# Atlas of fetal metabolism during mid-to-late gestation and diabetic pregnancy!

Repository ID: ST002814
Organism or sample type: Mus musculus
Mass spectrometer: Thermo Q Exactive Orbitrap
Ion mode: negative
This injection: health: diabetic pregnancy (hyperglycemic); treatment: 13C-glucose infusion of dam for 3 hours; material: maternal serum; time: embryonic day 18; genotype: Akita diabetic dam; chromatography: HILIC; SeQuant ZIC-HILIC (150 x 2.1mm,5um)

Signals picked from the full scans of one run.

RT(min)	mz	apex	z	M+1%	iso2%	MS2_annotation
8.23	159.028	9.5e5	1	7	-
8.29	352.995	2.6e6	-	-	-
8.29	351.996	1.7e6	-	-	-
8.29	354.992	1.4e6	1	23	66
8.29	224.022	9.5e5	1	7	-
8.29	175.993	6.8e5	2	11	-
8.29	353.994	6.3e5	-	-	-
8.34	171.005	1.8e6	1	5	-
8.34	347.999	1.5e6	-	-	-
8.34	233.077	1.0e6	1	9	-
8.34	274.103	7.7e5	1	28	20
8.34	173.008	7.6e5	1	20	11
8.39	347.001	1.3e6	-	-	-
8.39	112.039	6.6e5	1	13	8
8.39	111.007	6.3e5	1	10	-
8.44	191.018	1.5e7	1	10	2
8.44	209.029	6.6e6	1	9	2
8.44	129.018	6.1e6	1	9	3
8.44	401.055	3.0e6	1	19	8
8.44	419.066	2.2e6	1	19	10
8.44	383.045	1.7e6	1	18	8
8.44	87.007	8.1e5	1	7	5
8.44	427.963	6.4e5	1	11	13
8.49	147.028	1.2e7	1	10	5
8.49	239.015	1.3e6	-	-	-
8.54	118.021	6.8e6	1	4	-
8.60	117.018	3.0e7	-	-	-
8.60	119.024	3.7e6	-	-	-
8.60	120.028	2.9e6	1	10	-
8.60	353.148	1.1e6	-	-	-
8.60	73.028	7.4e5	-	-	-
8.60	357.102	6.2e5	1	11	-
8.71	96.968	1.4e6	-	-	-
8.76	145.013	1.3e7	1	19	11
8.76	101.023	3.0e6	-	-	-
8.76	140.010	5.9e5	-	-	-
8.82	78.957	3.1e6	-	-	-
8.82	193.034	9.9e5	1	19	12
8.82	307.006	9.2e5	1	9	-
8.82	288.996	8.2e5	1	10	-
8.87	96.958	8.4e5	-	-	-
8.87	411.028	7.8e5	1	18	10
8.92	96.968	6.7e7	1	0	1
8.92	194.945	4.5e7	1	0	2
8.92	292.922	2.2e7	1	0	3
8.92	176.934	1.1e7	-	-	-
8.92	78.957	5.7e6	-	-	-
8.92	390.899	4.5e6	1	1	3
8.92	488.875	1.3e6	-	-	-
8.92	136.022	7.9e5	-	-	-
8.92	115.002	7.6e5	-	-	-
8.92	103.002	7.6e5	1	11	-
8.97	512.820	2.4e6	1	5	4
8.97	610.797	1.2e6	1	6	6
8.97	96.978	9.6e5	-	-	-
8.97	96.943	7.1e5	-	-	-
8.97	414.844	6.4e5	1	5	7
8.97	96.994	6.3e5	-	-	-
8.97	96.956	5.9e5	-	-	-
9.03	133.013	1.0e8	-	-	-
9.03	179.055	8.5e5	-	-	-
9.08	230.990	1.3e6	1	20	12
9.08	133.030	1.3e6	-	-	-
9.08	132.973	1.0e6	-	-	-
9.13	134.016	2.3e7	1	3	-
9.13	135.019	1.1e7	-	-	-
9.13	115.002	8.8e6	1	14	8
9.13	136.023	7.9e6	1	12	1
9.13	133.029	1.4e6	-	-	-
9.13	190.034	1.2e6	1	6	-
9.13	133.007	9.1e5	1	16	11
9.13	275.021	9.0e5	-	-	-
9.13	261.006	8.9e5	1	10	5
9.13	133.052	8.3e5	-	-	-
9.13	412.880	7.6e5	-	-	-
9.13	133.009	7.2e5	-	-	-
9.13	133.018	7.0e5	1	9	104
9.18	132.972	1.1e6	-	-	-
9.18	132.997	1.0e6	-	-	-
9.24	133.054	7.9e5	-	-	-
9.24	133.019	5.9e5	1	8	-
9.34	307.150	6.6e5	1	25	14
9.44	207.013	6.3e6	1	8	2
9.50	96.968	1.0e7	-	-	-
9.50	135.028	8.5e6	1	7	2
9.55	425.079	1.6e6	1	20	8
9.65	389.059	9.5e6	1	11	3
9.65	230.996	1.8e6	1	10	5
9.70	353.009	2.7e6	1	14	7
9.70	329.029	2.1e6	1	12	-
9.70	523.085	1.4e6	1	22	-
9.70	164.010	1.2e6	-	-	-
9.70	627.088	8.2e5	1	34	9
9.70	176.000	7.6e5	2	11	-
9.75	291.082	4.5e8	1	11	2
9.75	145.036	5.0e7	1	1	-
9.75	583.171	1.3e7	1	22	5	C20H31N4O16-
9.75	123.042	1.2e7	-	-	-
9.75	145.538	5.3e6	1	1	-
9.75	143.081	1.7e6	1	6	28
9.75	427.963	1.6e6	1	12	17
9.75	187.071	1.3e6	1	9	-
9.75	123.543	1.2e6	-	-	-
9.75	72.771	1.2e6	-	-	-
9.75	203.066	9.6e5	1	10	-
9.75	313.064	8.2e5	1	13	-
9.75	273.072	6.6e5	1	13	-
9.75	247.092	6.1e5	1	8	-
9.80	291.215	2.9e6	1	10	-
9.80	291.151	9.8e5	1	13	-
9.80	291.050	8.1e5	-	-	-
9.80	291.056	7.3e5	-	-	-
9.86	291.065	3.2e6	-	-	-
9.86	291.060	1.3e6	-	-	-
9.92	291.022	7.5e5	-	-	-
9.97	133.013	3.2e6	-	-	-
10.02	209.029	2.0e6	-	-	-
10.02	605.154	7.6e5	1	23	-
10.02	165.039	6.4e5	1	9	-
10.13	254.980	1.2e7	1	10	4
10.18	389.049	7.0e6	1	11	4
10.18	88.986	1.1e6	-	-	-
10.18	351.055	6.4e5	1	30	18
10.24	96.968	1.9e6	-	-	-
10.34	194.926	4.4e7	1	0	9
10.40	96.958	3.4e7	1	0	6
10.40	314.876	1.4e6	-	-	-
10.40	195.925	6.7e5	-	-	-
10.45	216.908	2.4e6	-	-	-
10.50	173.008	7.6e6	-	-	-
10.50	129.018	2.4e6	-	-	-
10.50	174.011	1.9e6	-	-	-
10.50	175.014	1.0e6	-	-	-
10.50	130.021	5.9e5	1	17	15
10.61	288.986	3.2e6	1	23	13
10.61	112.010	8.3e5	-	-	-
10.66	191.018	1.2e8	-	-	-
10.66	192.022	3.0e7	-	-	-
10.66	193.025	1.8e7	-	-	-
10.66	194.028	5.7e6	1	21	4
10.66	111.007	3.9e6	-	-	-
10.66	310.968	9.0e5	1	26	15
10.66	87.007	6.4e5	1	14	7
10.72	190.987	9.0e5	-	-	-
10.72	294.992	5.9e5	1	21	16
10.77	405.027	9.0e5	-	-	-
10.77	190.949	9.0e5	-	-	-
10.82	191.049	8.0e5	-	-	-
11.51	94.979	1.4e6	-	-	-
11.80	94.979	1.5e6	-	-	-
11.92	145.097	1.5e7	1	7	-
11.97	94.979	1.5e6	-	-	-
11.97	313.185	9.9e5	1	12	1
11.97	96.968	9.8e5	-	-	-
11.97	265.056	7.4e5	1	6	-
11.97	185.089	7.4e5	1	6	-
12.42	131.081	7.7e5	1	5	-
12.48	173.103	9.9e6	1	8	-
12.48	195.085	9.7e5	1	7	-
12.48	369.196	6.9e5	1	16	3	C12H26N8NaO4-
12.48	347.215	6.3e5	1	15	-	C12H27N8O4-
12.98	94.979	1.5e6	-	-	-
13.68	166.053	1.0e6	-	-	-
13.73	238.891	7.3e5	-	-	-
14.14	94.979	1.5e6	-	-	-
14.61	94.979	1.6e6	-	-	-
14.79	172.956	7.0e5	-	-	-
15.08	166.053	1.0e6	-	-	-
15.26	94.979	1.6e6	-	-	-
15.90	100.984	1.8e6	-	-	-
16.13	100.984	1.4e7	-	-	-
16.30	122.966	7.2e7	-	-	-
16.30	100.984	4.4e7	1	1	-
16.30	96.987	1.2e6	-	-	-
16.35	100.973	6.6e5	-	-	-
16.41	378.884	2.3e6	1	5	-
16.41	930.686	1.1e6	1	12	-
16.41	718.758	1.1e6	1	13	-
16.41	122.951	1.0e6	-	-	-
16.41	188.909	8.4e5	-	-	-
16.41	82.973	7.7e5	-	-	-
16.41	440.884	7.7e5	-	-	-
16.41	189.006	7.1e5	-	-	-
16.41	665.776	7.0e5	-	-	-
16.41	228.893	6.7e5	-	-	-
16.41	253.926	6.3e5	-	-	-
16.41	579.808	6.1e5	-	-	-
16.46	188.938	8.9e7	1	2	1
16.46	228.931	8.0e7	1	2	1
16.46	100.984	4.9e7	1	1	1
16.46	294.902	4.7e7	1	3	2
16.46	334.895	3.6e7	1	3	2
16.46	400.866	3.5e7	1	5	2
16.46	166.956	3.2e7	1	2	1
16.46	206.949	2.3e7	1	2	1
16.46	162.959	2.3e7	1	1	1
16.46	184.966	2.1e7	1	2	2
16.46	140.976	1.9e7	1	1	1
16.46	312.913	1.2e7	1	4	2
16.46	347.884	1.1e7	1	5	-
16.46	440.858	1.0e7	1	5	3
16.46	367.880	8.5e6	1	5	-
16.46	272.921	8.3e6	1	3	2
16.46	171.959	6.8e6	1	2	-
16.46	506.830	6.7e6	1	6	3
16.46	612.794	5.5e6	1	9	3
16.46	277.924	3.1e6	1	3	-
16.46	546.822	2.7e6	1	9	4
16.46	484.848	2.6e6	1	6	4
16.46	145.982	2.4e6	-	-	-
16.46	824.722	2.4e6	1	8	5
16.46	268.923	2.2e6	-	-	-
16.46	237.931	1.6e6	-	-	-
16.46	356.903	1.2e6	1	8	-
16.46	100.000	1.2e6	-	-	-
16.46	314.899	1.1e6	-	-	-
16.46	246.941	1.1e6	-	-	-
16.46	559.812	1.0e6	-	-	-
16.46	343.895	9.6e5	-	-	-
16.46	348.386	9.5e5	2	52	-
16.46	122.929	8.8e5	-	-	-
16.46	123.969	8.4e5	-	-	-
16.46	368.382	7.8e5	2	50	-
16.46	401.368	7.2e5	-	-	-
16.46	165.972	6.9e5	-	-	-
16.46	187.954	6.1e5	-	-	-
16.52	144.974	9.5e6	1	2	1
16.52	80.010	1.3e6	-	-	-
16.52	122.980	9.1e5	-	-	-
16.52	124.970	6.5e5	-	-	-
16.57	355.871	2.3e6	-	-	-
16.57	408.853	1.9e6	1	11	-
16.57	375.867	1.7e6	1	11	-
16.57	628.768	1.4e6	-	-	-
16.57	123.002	8.3e5	-	-	-
16.57	840.696	6.5e5	-	-	-
16.57	100.996	5.9e5	-	-	-
16.57	101.011	5.8e5	-	-	-
16.62	416.840	8.6e6	1	6	5
16.62	456.832	3.0e6	1	4	7
16.62	522.804	2.0e6	-	-	-
16.62	500.822	1.2e6	-	-	-
16.62	562.796	1.1e6	-	-	-
16.62	394.858	9.3e5	-	-	-
16.68	310.876	1.4e7	1	4	6
16.68	350.869	8.6e6	1	4	6
16.68	288.895	3.8e6	1	3	6
16.68	538.778	1.3e6	-	-	-
16.68	363.858	1.0e6	1	13	-
16.68	372.876	8.5e5	-	-	-
16.68	328.887	7.6e5	-	-	-
16.68	644.742	7.2e5	-	-	-
16.68	424.827	6.7e5	-	-	-
16.68	578.770	6.0e5	-	-	-
16.73	204.912	4.0e7	1	2	6
16.73	138.940	2.6e7	-	-	-
16.73	244.905	2.1e7	1	2	7
16.73	72.968	4.8e6	-	-	-
16.73	432.814	4.5e6	1	6	13
16.73	472.806	1.6e6	-	-	-
16.73	222.923	1.2e6	-	-	-
16.73	516.796	8.6e5	-	-	-
16.78	326.850	8.0e6	1	4	14
16.78	366.842	4.6e6	1	4	14
16.78	187.933	1.1e6	-	-	-
16.78	388.850	1.0e6	-	-	-
16.78	178.932	1.0e6	-	-	-
16.78	410.832	8.6e5	-	-	-
16.78	554.751	8.1e5	-	-	-
16.78	532.770	8.0e5	-	-	-
16.78	488.780	7.8e5	-	-	-
16.84	182.930	1.7e7	1	2	7
16.84	260.879	1.1e7	1	2	14
16.84	200.940	5.3e6	1	3	7
16.84	156.950	3.5e6	-	-	-
16.84	304.868	3.4e6	1	4	13
16.84	382.816	2.5e6	1	3	21
16.84	448.788	2.5e6	1	6	22
16.84	140.938	2.0e6	-	-	-
16.84	426.806	8.4e5	-	-	-
16.84	161.956	7.2e5	-	-	-
16.89	220.886	2.1e7	1	2	13
16.89	72.968	7.6e6	-	-	-
16.89	342.824	4.0e6	1	4	21
16.89	282.886	1.4e6	-	-	-
16.89	464.761	1.2e6	-	-	-
16.89	404.824	9.8e5	-	-	-
16.89	398.790	8.6e5	-	-	-
16.89	278.851	7.5e5	-	-	-
16.95	116.958	3.0e7	1	1	7
16.95	160.948	1.1e7	1	2	7
16.95	198.904	7.5e6	1	2	13
16.95	154.914	4.9e6	-	-	-
16.95	276.853	3.4e6	-	-	-
16.95	320.842	2.5e6	1	4	23
16.95	139.974	2.2e6	-	-	-
16.95	95.984	2.0e6	-	-	-
16.95	358.798	1.1e6	-	-	-
16.95	216.914	1.0e6	-	-	-
16.95	260.905	9.1e5	-	-	-
16.95	298.860	7.3e5	-	-	-
16.95	420.798	5.8e5	-	-	-
17.00	236.860	4.5e6	1	2	21
17.00	336.816	6.7e5	-	-	-
17.00	156.912	6.0e5	-	-	-
17.06	72.968	7.8e6	-	-	-
17.23	100.984	1.1e7	-	-	-
17.40	94.979	1.6e6	-	-	-
18.47	94.991	6.1e5	-	-	-
19.06	100.984	2.1e6	-	-	-
19.25	228.931	8.1e5	-	-	-
20.91	94.991	8.1e5	-	-	-
21.15	94.991	8.0e5	-	-	-
22.48	166.053	1.2e6	-	-	-
22.86	172.956	7.2e5	-	-	-
23.09	166.053	1.8e6	-	-	-
24.26	166.053	1.8e6	-	-	-
24.56	166.053	1.8e6	-	-	-
26.86	166.053	2.5e6	-	-	-
